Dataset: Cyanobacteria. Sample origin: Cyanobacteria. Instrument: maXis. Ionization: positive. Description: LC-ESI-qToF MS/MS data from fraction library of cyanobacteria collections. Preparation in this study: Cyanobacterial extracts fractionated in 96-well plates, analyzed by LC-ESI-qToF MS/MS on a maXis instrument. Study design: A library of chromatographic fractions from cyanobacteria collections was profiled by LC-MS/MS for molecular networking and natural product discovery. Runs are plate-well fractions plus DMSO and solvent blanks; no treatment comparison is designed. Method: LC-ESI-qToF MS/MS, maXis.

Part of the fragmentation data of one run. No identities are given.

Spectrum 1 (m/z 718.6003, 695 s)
- 158.9615 / 0.03
- 226.9489 / 0.03
- 249.1546 / 0.03
- 430.9150 / 0.03
- 446.8868 / 0.02
- 447.8970 / 0.06
- 448.9575 / 0.02
- 480.5343 / 0.03
- 517.1377 / 0.02
- 621.3959 / 0.02
- 622.3339 / 0.02
- 648.9072 / 0.02
- 649.4561 / 0.03
- 651.3939 / 0.03
- 651.4904 / 0.03
- 668.5840 / 0.02
- 696.0538 / 0.02
- 701.5824 / 0.03
- 715.4323 / 0.04
- 716.4365 / 0.03
- 716.5676 / 0.05
- 718.5954 / 1.00

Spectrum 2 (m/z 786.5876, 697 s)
- 123.0936 / 0.12
- 157.1275 / 0.12
- 226.9511 / 0.30
- 245.9417 / 0.12
- 312.0303 / 0.12
- 315.1035 / 0.10
- 323.2747 / 0.12
- 468.8247 / 0.11
- 498.9250 / 0.12
- 515.8757 / 0.11
- 515.9073 / 0.11
- 531.2592 / 0.10
- 534.4155 / 0.11
- 582.8621 / 0.10
- 715.5276 / 0.11
- 718.5950 / 1.00
- 719.5970 / 0.43
- 720.6018 / 0.37
- 721.6179 / 0.10
- 723.4877 / 0.11
- 783.7081 / 0.11
- 784.6201 / 0.16

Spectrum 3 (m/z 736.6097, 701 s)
- 226.9495 / 0.05
- 338.2654 / 0.05
- 340.2819 / 0.35
- 341.2835 / 0.08
- 378.2309 / 0.03
- 430.9161 / 0.05
- 508.3990 / 0.03
- 522.4149 / 0.06
- 551.4561 / 0.03
- 564.4572 / 0.03
- 566.8867 / 0.03
- 594.4696 / 0.03
- 604.4547 / 0.03
- 605.4573 / 0.02
- 608.4747 / 0.03
- 620.4893 / 0.04
- 634.5037 / 0.05
- 635.5054 / 0.02
- 718.5939 / 0.04
- 733.5170 / 0.03
- 734.5881 / 0.21
- 736.6039 / 1.00

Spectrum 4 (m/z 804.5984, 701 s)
- 133.1070 / 0.17
- 226.9518 / 0.25
- 338.2675 / 0.15
- 340.2804 / 0.65
- 341.2777 / 0.22
- 362.9267 / 0.21
- 430.9128 / 0.17
- 443.3277 / 0.16
- 498.9032 / 0.23
- 564.4672 / 0.16
- 594.4713 / 0.14
- 734.5888 / 0.41
- 735.5908 / 0.27
- 736.6040 / 1.00
- 737.6087 / 0.29
- 738.6082 / 0.22
- 758.5865 / 0.21
- 760.5775 / 0.16
- 800.5412 / 0.45
- 801.5333 / 0.25
- 801.6167 / 0.19
- 802.5272 / 0.39

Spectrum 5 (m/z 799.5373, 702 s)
- 158.9637 / 0.07
- 226.9487 / 0.11
- 229.0375 / 0.03
- 252.8751 / 0.03
- 267.2204 / 0.04
- 338.2653 / 0.05
- 340.2806 / 0.23
- 341.2804 / 0.03
- 396.2622 / 0.03
- 469.2505 / 0.03
- 523.4107 / 0.03
- 597.4238 / 0.03
- 632.4728 / 0.03
- 718.5836 / 0.05
- 734.5817 / 0.07
- 736.6050 / 0.13
- 737.6103 / 0.04
- 756.5706 / 0.04
- 758.5803 / 0.04
- 758.5954 / 0.07
- 795.5409 / 0.04
- 799.5293 / 1.00

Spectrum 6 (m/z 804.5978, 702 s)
- 226.9500 / 0.34
- 340.2797 / 0.79
- 341.2856 / 0.18
- 362.9295 / 0.12
- 381.3344 / 0.10
- 430.9104 / 0.11
- 443.3325 / 0.13
- 498.9049 / 0.37
- 522.4189 / 0.15
- 523.4139 / 0.14
- 604.4437 / 0.13
- 634.4929 / 0.13
- 676.2210 / 0.10
- 734.5840 / 0.19
- 736.6035 / 1.00
- 737.6045 / 0.53
- 738.6110 / 0.19
- 758.5848 / 0.26
- 759.5923 / 0.25
- 800.5267 / 0.29
- 801.5303 / 0.21
- 802.5444 / 0.10

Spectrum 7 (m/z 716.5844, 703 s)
- 226.9517 / 0.07
- 265.2524 / 0.09
- 294.2033 / 0.06
- 335.1875 / 0.05
- 379.9171 / 0.06
- 422.3192 / 0.05
- 442.8647 / 0.05
- 447.9030 / 0.07
- 460.9792 / 0.05
- 549.4399 / 0.06
- 554.4753 / 0.05
- 568.4799 / 0.05
- 651.4536 / 0.05
- 662.6160 / 0.06
- 698.5858 / 0.05
- 713.5643 / 0.12
- 714.3820 / 0.07
- 714.4300 / 0.05
- 714.4965 / 0.08
- 714.5696 / 0.17
- 714.6083 / 0.05
- 716.5782 / 1.00

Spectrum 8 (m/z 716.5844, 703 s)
- 237.1138 / 0.02
- 242.9215 / 0.02
- 298.9162 / 0.02
- 322.1731 / 0.02
- 325.1809 / 0.02
- 359.3215 / 0.03
- 362.9363 / 0.02
- 374.3123 / 0.02
- 391.2273 / 0.02
- 418.2962 / 0.02
- 418.3369 / 0.02
- 430.9177 / 0.05
- 653.3655 / 0.02
- 670.4629 / 0.02
- 680.6100 / 0.02
- 703.6982 / 0.03
- 712.5676 / 0.06
- 713.5695 / 0.05
- 714.4323 / 0.02
- 714.5708 / 0.03
- 714.9264 / 0.02
- 716.5790 / 1.00

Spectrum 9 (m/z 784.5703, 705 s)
- 205.9429 / 0.09
- 226.9497 / 0.28
- 273.1784 / 0.09
- 294.9383 / 0.10
- 301.2128 / 0.09
- 320.1012 / 0.10
- 362.9361 / 0.15
- 384.1855 / 0.09
- 389.3719 / 0.09
- 420.1999 / 0.09
- 433.3196 / 0.09
- 446.8893 / 0.13
- 500.3842 / 0.08
- 512.8288 / 0.11
- 531.3555 / 0.09
- 561.4160 / 0.09
- 566.8875 / 0.09
- 716.5768 / 1.00
- 717.5873 / 0.14
- 718.5937 / 0.13
- 781.6891 / 0.09
- 782.1821 / 0.10

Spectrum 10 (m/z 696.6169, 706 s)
- 226.9509 / 0.15
- 239.2456 / 0.13
- 252.2704 / 0.15
- 252.2995 / 0.12
- 255.1655 / 0.15
- 262.2525 / 0.16
- 264.2630 / 0.14
- 265.2647 / 0.16
- 268.2693 / 0.12
- 282.2791 / 0.21
- 296.2229 / 0.21
- 300.2954 / 0.17
- 468.2814 / 0.13
- 536.4683 / 0.23
- 554.4764 / 1.00
- 555.4791 / 0.63
- 676.5867 / 0.14
- 677.5804 / 0.16
- 678.5975 / 0.23
- 693.4887 / 0.31
- 694.6031 / 0.50
- 696.6114 / 0.41

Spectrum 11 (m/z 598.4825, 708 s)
- 152.0349 / 0.10
- 158.9617 / 0.12
- 184.1100 / 0.11
- 226.9491 / 0.31
- 282.3197 / 0.10
- 283.2602 / 0.10
- 294.9513 / 0.12
- 302.2152 / 0.12
- 340.3639 / 0.11
- 341.2059 / 0.11
- 358.3868 / 0.13
- 362.9283 / 0.22
- 373.2898 / 0.11
- 380.2397 / 0.10
- 409.2771 / 0.10
- 468.2774 / 0.12
- 487.8241 / 0.11
- 495.3347 / 0.10
- 596.3707 / 0.12
- 596.5007 / 0.12
- 596.6122 / 0.16
- 598.4774 / 1.00

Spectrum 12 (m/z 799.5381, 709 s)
- 96.8992 / 0.01
- 109.0319 / 0.01
- 131.0827 / 0.01
- 158.9652 / 0.01
- 226.9521 / 0.03
- 239.2343 / 0.04
- 243.0859 / 0.02
- 313.2727 / 0.04
- 325.2188 / 0.01
- 362.9152 / 0.01
- 430.9138 / 0.01
- 475.3237 / 0.01
- 497.3091 / 0.24
- 498.3088 / 0.05
- 499.3137 / 0.02
- 543.2929 / 0.14
- 544.2954 / 0.04
- 604.4579 / 0.01
- 736.5992 / 0.01
- 797.7502 / 0.01
- 797.8028 / 0.01
- 799.5334 / 1.00

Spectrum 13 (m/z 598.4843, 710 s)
- 158.9637 / 0.18
- 226.9492 / 0.15
- 243.1189 / 0.10
- 248.1629 / 0.11
- 296.1428 / 0.09
- 311.3030 / 0.08
- 316.2211 / 0.09
- 341.3556 / 0.10
- 342.2210 / 0.08
- 362.9270 / 0.24
- 430.9212 / 0.08
- 492.5515 / 0.12
- 494.5779 / 0.11
- 495.8225 / 0.09
- 496.5939 / 0.10
- 524.3458 / 0.10
- 556.4990 / 0.11
- 561.4398 / 0.10
- 596.3505 / 0.08
- 596.5030 / 0.14
- 596.6368 / 0.19
- 598.4805 / 1.00

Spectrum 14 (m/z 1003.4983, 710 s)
- 226.9487 / 0.38
- 227.9609 / 0.13
- 281.0522 / 0.10
- 362.9228 / 0.18
- 430.9136 / 0.30
- 497.3048 / 0.25
- 537.2971 / 0.15
- 538.3171 / 0.14
- 583.2810 / 0.17
- 606.4736 / 0.11
- 716.5770 / 0.11
- 799.4321 / 0.10
- 799.5318 / 1.00
- 800.5341 / 0.78
- 801.5402 / 0.28
- 821.5078 / 0.10
- 864.7610 / 0.10
- 867.5166 / 0.15
- 957.4929 / 0.43
- 958.4785 / 0.10
- 998.6927 / 0.17
- 1001.7243 / 0.10

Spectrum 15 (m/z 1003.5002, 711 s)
- 142.9450 / 0.05
- 226.9513 / 0.09
- 299.0743 / 0.04
- 302.1528 / 0.05
- 347.1968 / 0.07
- 456.8609 / 0.05
- 497.3120 / 0.10
- 498.3084 / 0.07
- 537.2955 / 0.07
- 543.2826 / 0.06
- 583.2782 / 0.08
- 702.8629 / 0.08
- 799.5299 / 1.00
- 800.5342 / 0.60
- 801.5405 / 0.18
- 821.5118 / 0.08
- 822.5182 / 0.15
- 823.5237 / 0.07
- 867.5482 / 0.06
- 957.4919 / 0.24
- 958.4944 / 0.08
- 1000.7043 / 0.05

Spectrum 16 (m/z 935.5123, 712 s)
- 199.0578 / 0.02
- 229.0648 / 0.03
- 239.2395 / 0.02
- 458.4002 / 0.04
- 465.2500 / 0.03
- 476.2442 / 0.02
- 497.3049 / 0.12
- 497.3602 / 0.03
- 498.3080 / 0.02
- 519.3638 / 0.03
- 522.5873 / 0.03
- 543.3006 / 0.05
- 582.3763 / 0.02
- 686.6022 / 0.03
- 799.5291 / 1.00
- 800.5339 / 0.35
- 801.5391 / 0.12
- 802.5423 / 0.07
- 804.5532 / 0.03
- 933.5715 / 0.02
- 933.6369 / 0.03
- 933.6986 / 0.05

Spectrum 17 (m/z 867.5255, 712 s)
- 226.9506 / 0.04
- 299.0622 / 0.02
- 313.2717 / 0.03
- 497.3091 / 0.13
- 498.3099 / 0.03
- 543.2889 / 0.07
- 544.3025 / 0.02
- 583.2908 / 0.02
- 799.5303 / 1.00
- 800.5336 / 0.61
- 801.5390 / 0.15
- 802.5370 / 0.05
- 821.5167 / 0.07
- 822.5079 / 0.06

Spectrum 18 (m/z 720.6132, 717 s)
- 158.9610 / 0.08
- 209.1254 / 0.09
- 226.9512 / 0.14
- 263.1176 / 0.09
- 311.9211 / 0.08
- 352.8394 / 0.09
- 430.9155 / 0.13
- 437.4182 / 0.11
- 447.8937 / 0.12
- 495.5584 / 0.09
- 523.3612 / 0.09
- 583.8603 / 0.10
- 637.3583 / 0.09
- 649.6776 / 0.11
- 702.6219 / 0.09
- 713.4788 / 0.09
- 716.6615 / 0.11
- 717.5768 / 0.15
- 718.5869 / 0.23
- 718.6422 / 0.13
- 718.8089 / 0.40
- 720.6136 / 1.00

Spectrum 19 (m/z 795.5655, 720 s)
- 158.9587 / 0.13
- 185.8938 / 0.13
- 191.1790 / 0.14
- 201.0789 / 0.13
- 203.0537 / 0.13
- 226.9518 / 0.20
- 253.1694 / 0.16
- 267.2009 / 0.14
- 313.2747 / 0.21
- 317.9180 / 0.12
- 399.2396 / 0.13
- 448.8893 / 0.14
- 475.3335 / 0.14
- 494.1874 / 0.13
- 497.3092 / 1.00
- 498.3163 / 0.25
- 543.2921 / 0.28
- 608.9058 / 0.12
- 667.5230 / 0.12
- 793.4882 / 0.20
- 793.5308 / 0.22
- 795.5597 / 0.52

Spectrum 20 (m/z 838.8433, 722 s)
- 226.9509 / 1.00
- 233.1219 / 0.12
- 294.9361 / 0.28
- 362.9274 / 0.20
- 366.8951 / 0.12
- 379.3006 / 0.11
- 430.9107 / 0.18
- 431.9196 / 0.12
- 498.9038 / 0.22
- 525.3376 / 0.11
- 566.8889 / 0.56
- 567.8826 / 0.13
- 585.4485 / 0.20
- 634.8675 / 0.13
- 634.9079 / 0.13
- 702.8664 / 0.24
- 709.4432 / 0.30
- 710.4564 / 0.39
- 770.8470 / 0.15
- 775.5294 / 0.13
- 806.5546 / 0.12
- 837.0812 / 0.11

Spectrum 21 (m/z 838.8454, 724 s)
- 226.9516 / 1.00
- 227.9538 / 0.18
- 291.1898 / 0.10
- 294.9350 / 0.16
- 299.1191 / 0.10
- 362.9254 / 0.36
- 362.9902 / 0.09
- 364.9305 / 0.17
- 430.9141 / 0.09
- 498.8962 / 0.16
- 566.8885 / 0.36
- 632.3878 / 0.09
- 687.2431 / 0.10
- 702.8596 / 0.36
- 709.4411 / 0.36
- 710.4562 / 0.10
- 768.6189 / 0.11
- 770.8499 / 0.18
- 775.5262 / 0.17
- 776.5057 / 0.10
- 834.5517 / 0.12
- 835.5816 / 0.14

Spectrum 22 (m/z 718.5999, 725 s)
- 214.1550 / 0.04
- 226.9564 / 0.12
- 271.1887 / 0.04
- 296.3415 / 0.04
- 301.2233 / 0.04
- 362.9314 / 0.05
- 444.8470 / 0.03
- 447.9002 / 0.05
- 466.5394 / 0.03
- 522.6017 / 0.06
- 533.4085 / 0.03
- 636.3896 / 0.05
- 685.9044 / 0.05
- 714.4476 / 0.03
- 714.8093 / 0.03
- 714.9690 / 0.04
- 715.4094 / 0.03
- 715.5591 / 0.05
- 715.8047 / 0.03
- 716.5733 / 0.17
- 716.7889 / 0.05
- 718.5969 / 1.00

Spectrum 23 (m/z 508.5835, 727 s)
- 120.0851 / 0.07
- 158.9695 / 0.06
- 208.2032 / 0.06
- 236.1840 / 0.09
- 256.2611 / 0.06
- 264.2610 / 0.05
- 336.2794 / 0.06
- 372.1651 / 0.07
- 394.8709 / 0.08
- 439.1508 / 0.06
- 441.2912 / 0.07
- 442.2924 / 0.06
- 471.8388 / 0.08
- 474.4581 / 0.07
- 489.8190 / 0.06
- 492.5671 / 0.07
- 504.8029 / 0.07
- 506.4724 / 0.05
- 506.5475 / 0.05
- 508.5826 / 1.00

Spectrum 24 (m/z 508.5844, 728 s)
- 95.0860 / 0.06
- 188.8725 / 0.05
- 208.2137 / 0.05
- 226.9512 / 0.06
- 254.2785 / 0.04
- 257.3043 / 0.04
- 282.2020 / 0.04
- 291.1708 / 0.04
- 362.9465 / 0.04
- 371.1676 / 0.04
- 403.3362 / 0.04
- 413.2899 / 0.04
- 434.9092 / 0.04
- 439.1449 / 0.04
- 441.2962 / 0.14
- 471.1086 / 0.05
- 493.4821 / 0.04
- 505.4383 / 0.05
- 505.5367 / 0.04
- 506.2396 / 0.04
- 506.4725 / 0.04
- 508.5841 / 1.00

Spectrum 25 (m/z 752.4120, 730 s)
- 105.0722 / 0.05
- 142.1209 / 0.06
- 226.9538 / 0.09
- 331.2383 / 0.18
- 340.2847 / 0.09
- 375.2312 / 0.06
- 382.3042 / 0.06
- 430.9175 / 0.07
- 441.3869 / 0.06
- 454.8351 / 0.07
- 693.3435 / 0.12
- 698.3464 / 0.06
- 709.3840 / 1.00
- 710.3835 / 0.58
- 711.3840 / 0.44
- 712.2743 / 0.05
- 712.3883 / 0.12
- 713.3821 / 0.11
- 719.9012 / 0.07
- 733.6154 / 0.06
- 749.5032 / 0.08
- 750.6097 / 0.14

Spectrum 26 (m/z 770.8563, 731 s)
- 105.0699 / 0.08
- 147.1253 / 0.08
- 158.9627 / 0.37
- 173.1177 / 0.09
- 174.9399 / 0.09
- 226.9518 / 1.00
- 280.0170 / 0.10
- 336.9248 / 0.10
- 345.1653 / 0.09
- 362.9305 / 0.11
- 364.9312 / 0.09
- 430.9143 / 0.23
- 431.9190 / 0.13
- 498.8981 / 0.33
- 500.9142 / 0.08
- 534.1026 / 0.08
- 566.8859 / 0.19
- 634.8754 / 0.17
- 689.6204 / 0.09
- 702.8480 / 0.15
- 768.5934 / 0.12
- 770.8563 / 0.15

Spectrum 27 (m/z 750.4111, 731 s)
- 123.1157 / 0.05
- 158.9690 / 0.05
- 226.9518 / 0.07
- 243.9450 / 0.05
- 257.1535 / 0.05
- 309.1260 / 0.04
- 430.9075 / 0.06
- 608.5112 / 0.05
- 631.4233 / 0.06
- 634.5078 / 0.06
- 693.3450 / 0.10
- 695.3486 / 0.05
- 709.3801 / 1.00
- 710.0596 / 0.05
- 710.3839 / 0.43
- 711.3793 / 0.51
- 712.3799 / 0.20
- 713.3913 / 0.04
- 747.4635 / 0.05
- 747.8477 / 0.13
- 748.5372 / 0.04
- 750.4079 / 0.09

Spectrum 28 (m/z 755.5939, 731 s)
- 226.9543 / 0.14
- 331.2351 / 0.28
- 335.0715 / 0.08
- 354.9026 / 0.08
- 441.3410 / 0.12
- 456.3297 / 0.09
- 488.8799 / 0.09
- 583.3619 / 0.08
- 648.7601 / 0.08
- 691.0010 / 0.08
- 696.3566 / 0.08
- 709.5877 / 0.08
- 710.3875 / 0.12
- 711.3831 / 1.00
- 712.3810 / 0.57
- 713.3776 / 0.12
- 714.5026 / 0.09
- 751.4880 / 0.11
- 751.5323 / 0.10
- 753.4271 / 0.09
- 753.5526 / 0.17
- 755.5826 / 0.31

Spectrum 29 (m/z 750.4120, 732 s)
- 158.9614 / 0.04
- 226.9513 / 0.08
- 244.9250 / 0.03
- 347.2204 / 0.03
- 634.4882 / 0.03
- 653.3100 / 0.03
- 670.4376 / 0.03
- 693.3457 / 0.04
- 696.3487 / 0.03
- 706.1030 / 0.04
- 709.3784 / 1.00
- 709.4906 / 0.05
- 710.3839 / 0.56
- 711.3800 / 0.52
- 712.3829 / 0.21
- 713.3822 / 0.04
- 746.5598 / 0.04
- 746.8439 / 0.08
- 747.4493 / 0.04
- 747.8450 / 0.07
- 748.8629 / 0.04
- 750.4073 / 0.04

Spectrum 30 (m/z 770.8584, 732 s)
- 147.1145 / 0.08
- 158.9646 / 0.20
- 199.9912 / 0.09
- 226.9514 / 1.00
- 227.9599 / 0.15
- 265.0972 / 0.08
- 294.9419 / 0.14
- 362.9254 / 0.25
- 390.2597 / 0.08
- 417.0087 / 0.09
- 430.9132 / 0.56
- 449.2567 / 0.08
- 466.5561 / 0.09
- 468.3160 / 0.08
- 473.0727 / 0.18
- 497.3066 / 0.09
- 498.8998 / 0.26
- 513.2523 / 0.08
- 519.2786 / 0.08
- 566.8902 / 0.22
- 634.8732 / 0.10
- 768.4654 / 0.10

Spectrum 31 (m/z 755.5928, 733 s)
- 226.9509 / 0.17
- 331.2398 / 0.11
- 337.0745 / 0.07
- 430.9169 / 0.09
- 442.3523 / 0.08
- 570.4354 / 0.07
- 628.7401 / 0.08
- 653.4941 / 0.18
- 655.4950 / 0.07
- 695.3330 / 0.15
- 709.3749 / 0.07
- 710.3828 / 0.30
- 711.3782 / 1.00
- 712.3832 / 0.58
- 713.3884 / 0.25
- 715.4047 / 0.08
- 751.4109 / 0.08
- 752.5307 / 0.07
- 752.6071 / 0.08
- 753.6370 / 0.08
- 753.7130 / 0.06
- 755.5845 / 0.16

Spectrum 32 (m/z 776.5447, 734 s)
- 226.9523 / 0.66
- 243.0845 / 0.50
- 243.1994 / 0.50
- 362.9340 / 0.84
- 364.9234 / 0.47
- 414.3127 / 0.47
- 477.3265 / 0.50
- 489.9980 / 0.64
- 497.3021 / 0.91
- 519.2952 / 0.87
- 525.4122 / 0.50
- 536.9395 / 0.47
- 600.3275 / 0.49
- 676.8172 / 0.53
- 772.8715 / 0.49
- 772.9767 / 0.58
- 773.3506 / 0.80
- 773.4908 / 0.47
- 773.6132 / 0.72
- 774.3580 / 0.59
- 774.6131 / 1.00
- 774.8841 / 0.48

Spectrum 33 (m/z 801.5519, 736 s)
- 121.0855 / 0.09
- 136.1114 / 0.17
- 138.0918 / 0.08
- 158.9651 / 0.12
- 226.9520 / 0.45
- 243.9506 / 0.10
- 362.9207 / 0.12
- 399.3189 / 0.09
- 430.9186 / 0.18
- 444.8667 / 0.10
- 497.3061 / 0.11
- 498.3087 / 0.17
- 498.8969 / 0.17
- 544.2951 / 0.15
- 573.4045 / 0.12
- 604.4640 / 0.09
- 634.8710 / 0.09
- 686.4203 / 0.09
- 736.6039 / 0.14
- 799.5250 / 0.45
- 799.6188 / 0.09
- 801.5468 / 1.00

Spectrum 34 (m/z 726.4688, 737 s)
- 685.4341 / 1.00
- 686.4376 / 0.43
- 687.4403 / 0.10
- 688.4420 / 0.02
- 726.4625 / 0.03

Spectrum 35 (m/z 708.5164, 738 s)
- 226.9501 / 0.15
- 383.1265 / 0.10
- 439.2067 / 0.18
- 440.2057 / 0.14
- 495.2614 / 1.00
- 496.2628 / 0.40
- 497.2574 / 0.12
- 534.3265 / 0.08
- 551.3296 / 0.39
- 552.3328 / 0.10
- 607.3878 / 0.31
- 608.3868 / 0.12
- 646.4408 / 0.10
- 663.4521 / 0.42
- 664.4553 / 0.32
- 665.4504 / 0.10
- 678.4062 / 0.11
- 687.5764 / 0.08
- 705.4700 / 0.08
- 705.9322 / 0.09
- 706.4233 / 0.13
- 708.5082 / 0.71

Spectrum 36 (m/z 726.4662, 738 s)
- 685.4335 / 1.00
- 686.4366 / 0.47
- 687.4412 / 0.11

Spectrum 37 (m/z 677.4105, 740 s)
- 146.0913 / 0.10
- 158.9663 / 0.10
- 294.9482 / 0.10
- 311.9279 / 0.10
- 439.2059 / 0.10
- 489.3106 / 0.12
- 495.2649 / 0.74
- 496.2681 / 0.14
- 551.3258 / 0.53
- 552.3323 / 0.29
- 607.3890 / 0.27
- 613.4921 / 0.11
- 617.4357 / 0.12
- 618.4287 / 0.11
- 626.4510 / 0.11
- 663.4529 / 0.96
- 664.4545 / 0.30
- 665.4550 / 0.15
- 674.4111 / 0.20
- 675.4653 / 0.18
- 675.5365 / 0.13
- 677.4085 / 1.00

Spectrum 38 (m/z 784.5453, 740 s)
- 118.1212 / 0.15
- 122.0965 / 0.95
- 123.0918 / 0.43
- 124.0855 / 0.17
- 158.9672 / 0.16
- 175.9520 / 0.11
- 184.0613 / 0.11
- 226.9497 / 0.28
- 362.9270 / 0.18
- 372.1367 / 0.12
- 647.4115 / 0.14
- 663.4611 / 0.13
- 664.4807 / 0.19
- 685.4328 / 1.00
- 686.4396 / 0.54
- 687.4367 / 0.21
- 706.9543 / 0.14
- 718.5858 / 0.11
- 719.5867 / 0.11
- 720.6130 / 0.11
- 726.4840 / 0.11
- 781.5231 / 0.17

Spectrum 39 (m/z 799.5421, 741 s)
- 121.0837 / 0.10
- 133.0737 / 0.14
- 136.1121 / 1.00
- 137.1114 / 0.19
- 138.0900 / 0.11
- 138.1152 / 0.12
- 158.9664 / 0.17
- 226.9553 / 0.32
- 227.9534 / 0.11
- 252.8789 / 0.19
- 254.9944 / 0.11
- 293.9687 / 0.10
- 301.1717 / 0.10
- 352.8999 / 0.12
- 362.9319 / 0.16
- 430.9161 / 0.14
- 431.9085 / 0.13
- 497.3123 / 0.17
- 566.8951 / 0.11
- 686.4301 / 0.17
- 736.4424 / 0.12
- 799.5333 / 0.60

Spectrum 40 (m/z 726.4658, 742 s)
- 685.4360 / 1.00
- 686.4390 / 0.45
- 687.4413 / 0.11
- 726.4598 / 0.02

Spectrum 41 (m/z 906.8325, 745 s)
- 158.9611 / 0.27
- 226.9512 / 1.00
- 228.9624 / 0.11
- 294.9396 / 0.18
- 362.3765 / 0.11
- 362.9268 / 0.34
- 422.8882 / 0.15
- 430.9100 / 0.19
- 431.9087 / 0.16
- 460.2064 / 0.10
- 492.2650 / 0.10
- 498.9079 / 0.10
- 555.3203 / 0.10
- 566.8849 / 0.20
- 578.0423 / 0.12
- 634.8743 / 0.28
- 635.8666 / 0.14
- 702.8574 / 0.29
- 770.8513 / 0.38
- 771.8604 / 0.13
- 776.5637 / 0.10
- 903.5655 / 0.22

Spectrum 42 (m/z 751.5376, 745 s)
- 140.0731 / 0.07
- 146.1182 / 0.06
- 226.9491 / 0.06
- 386.8503 / 0.06
- 430.9102 / 0.07
- 487.2173 / 0.06
- 529.3840 / 0.07
- 557.8135 / 0.06
- 593.4564 / 0.06
- 685.4306 / 0.17
- 686.4307 / 0.07
- 687.4425 / 0.07
- 695.3473 / 0.06
- 709.3808 / 1.00
- 710.3832 / 0.55
- 710.6637 / 0.07
- 710.7380 / 0.07
- 711.3766 / 0.57
- 712.3824 / 0.24
- 713.3846 / 0.19
- 747.8410 / 0.09
- 751.5363 / 0.66

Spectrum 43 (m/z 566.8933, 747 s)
- 158.9636 / 0.74
- 160.9700 / 0.09
- 184.8802 / 0.08
- 226.9496 / 1.00
- 230.9208 / 0.12
- 255.2832 / 0.08
- 265.1421 / 0.09
- 277.1429 / 0.09
- 282.2791 / 0.08
- 283.3300 / 0.12
- 294.9344 / 0.20
- 316.2450 / 0.13
- 325.0048 / 0.10
- 362.9240 / 0.70
- 363.9328 / 0.14
- 364.9320 / 0.19
- 430.9152 / 0.55
- 431.9023 / 0.13
- 498.8954 / 0.10
- 520.5912 / 0.11
- 546.5138 / 0.10
- 564.5668 / 0.11

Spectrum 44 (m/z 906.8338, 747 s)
- 158.9625 / 0.15
- 226.9510 / 1.00
- 249.1163 / 0.11
- 272.1721 / 0.12
- 294.9440 / 0.22
- 311.2882 / 0.10
- 319.2251 / 0.12
- 362.9229 / 0.33
- 430.9128 / 0.23
- 494.5653 / 0.12
- 498.9016 / 0.16
- 566.8887 / 0.14
- 575.2562 / 0.12
- 634.8740 / 0.20
- 635.8709 / 0.12
- 702.8610 / 0.28
- 702.9744 / 0.10
- 770.8470 / 0.25
- 838.8260 / 0.13
- 903.5625 / 0.11
- 904.5673 / 0.11
- 906.8278 / 0.12

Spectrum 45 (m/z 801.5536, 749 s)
- 136.1131 / 0.05
- 161.1016 / 0.04
- 226.9498 / 0.26
- 244.0887 / 0.04
- 357.2723 / 0.04
- 362.9280 / 0.11
- 430.9135 / 0.17
- 466.8055 / 0.04
- 475.3224 / 0.05
- 497.3053 / 0.29
- 498.3120 / 0.08
- 498.8969 / 0.07
- 499.3160 / 0.05
- 523.4661 / 0.04
- 545.0873 / 0.04
- 545.3079 / 0.08
- 546.3153 / 0.06
- 566.8828 / 0.04
- 634.8777 / 0.04
- 799.5380 / 0.07
- 799.6180 / 0.05
- 801.5464 / 1.00

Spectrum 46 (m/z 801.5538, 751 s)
- 136.1137 / 0.04
- 185.0398 / 0.03
- 226.9525 / 0.20
- 239.2343 / 0.03
- 313.2786 / 0.06
- 362.9320 / 0.08
- 430.9181 / 0.10
- 497.3125 / 0.18
- 498.3220 / 0.04
- 498.9071 / 0.10
- 499.9156 / 0.03
- 545.3090 / 0.10
- 546.3116 / 0.03
- 547.3136 / 0.04
- 566.9000 / 0.04
- 634.8851 / 0.05
- 702.8774 / 0.04
- 770.8505 / 0.03
- 798.7167 / 0.03
- 799.5419 / 0.10
- 799.6090 / 0.04
- 801.5537 / 1.00

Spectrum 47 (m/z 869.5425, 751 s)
- 158.9659 / 0.10
- 226.9514 / 0.73
- 227.9563 / 0.10
- 338.2069 / 0.09
- 356.2710 / 0.12
- 362.9279 / 0.11
- 387.1585 / 0.08
- 430.9139 / 0.20
- 497.2491 / 0.08
- 497.3073 / 0.18
- 520.9817 / 0.09
- 550.3358 / 0.09
- 566.8854 / 0.18
- 634.8748 / 0.10
- 703.8937 / 0.09
- 801.5532 / 1.00
- 802.5529 / 0.69
- 803.5578 / 0.10
- 826.9975 / 0.08
- 835.5651 / 0.09
- 867.5692 / 0.14
- 867.6071 / 0.09
